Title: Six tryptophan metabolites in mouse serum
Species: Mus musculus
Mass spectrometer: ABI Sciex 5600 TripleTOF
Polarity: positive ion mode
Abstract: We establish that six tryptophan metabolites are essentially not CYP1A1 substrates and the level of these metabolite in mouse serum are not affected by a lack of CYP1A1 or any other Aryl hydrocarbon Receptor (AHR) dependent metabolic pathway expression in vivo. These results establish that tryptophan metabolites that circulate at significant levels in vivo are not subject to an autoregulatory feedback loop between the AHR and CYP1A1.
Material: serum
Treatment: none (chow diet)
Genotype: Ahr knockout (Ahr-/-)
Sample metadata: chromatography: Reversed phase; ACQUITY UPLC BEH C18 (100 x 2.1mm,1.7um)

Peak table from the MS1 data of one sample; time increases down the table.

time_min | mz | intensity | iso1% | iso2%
3.54 | 111.0434 | 2.5e2 | - | -
3.54 | 210.9233 | 2.0e2 | - | -
3.54 | 129.0529 | 1.5e2 | - | -
3.54 | 197.0782 | 1.5e2 | - | -
3.54 | 418.0753 | 1.2e2 | - | -
3.54 | 156.9658 | 1.1e2 | - | -
3.54 | 239.0904 | 1.0e2 | - | -
3.54 | 145.9550 | 8.1e1 | - | -
3.54 | 359.2018 | 7.1e1 | - | -
3.58 | 277.1261 | 1.6e2 | - | -
3.58 | 162.1099 | 1.6e2 | - | -
3.58 | 142.9380 | 1.5e2 | - | -
3.58 | 310.1126 | 1.0e2 | - | -
3.58 | 270.8896 | 9.7e1 | - | -
3.58 | 53.8445 | 8.4e1 | - | -
3.63 | 161.0954 | 7.8e1 | - | -
3.71 | 130.0649 | 1.2e3 | - | -
3.71 | 117.0570 | 9.1e2 | - | -
3.71 | 143.0726 | 5.4e2 | - | -
3.71 | 157.0829 | 2.9e2 | - | -
3.71 | 213.1091 | 1.7e2 | - | -
3.71 | 91.0534 | 1.5e2 | - | -
3.71 | 83.9964 | 1.3e2 | - | -
3.71 | 114.9707 | 1.2e2 | - | -
3.71 | 204.1260 | 6.6e1 | - | -
3.76 | 358.2020 | 4.1e2 | - | -
3.76 | 249.1854 | 3.5e2 | - | -
3.76 | 195.9121 | 3.1e2 | - | -
3.80 | 137.0592 | 2.2e2 | - | -
3.80 | 332.0956 | 1.7e2 | - | -
3.80 | 71.9287 | 9.9e1 | - | -
3.80 | 126.9634 | 7.8e1 | - | -
3.84 | 56.9414 | 3.5e1 | - | -
3.84 | 80.0488 | 3.4e1 | - | -
3.89 | 194.1175 | 1.5e2 | - | -
3.89 | 436.3405 | 7.9e1 | - | -
3.93 | 276.9750 | 2.5e2 | - | -
3.93 | 127.0391 | 1.4e2 | - | -
3.93 | 122.0953 | 1.2e2 | - | -
3.93 | 210.9253 | 1.1e2 | - | -
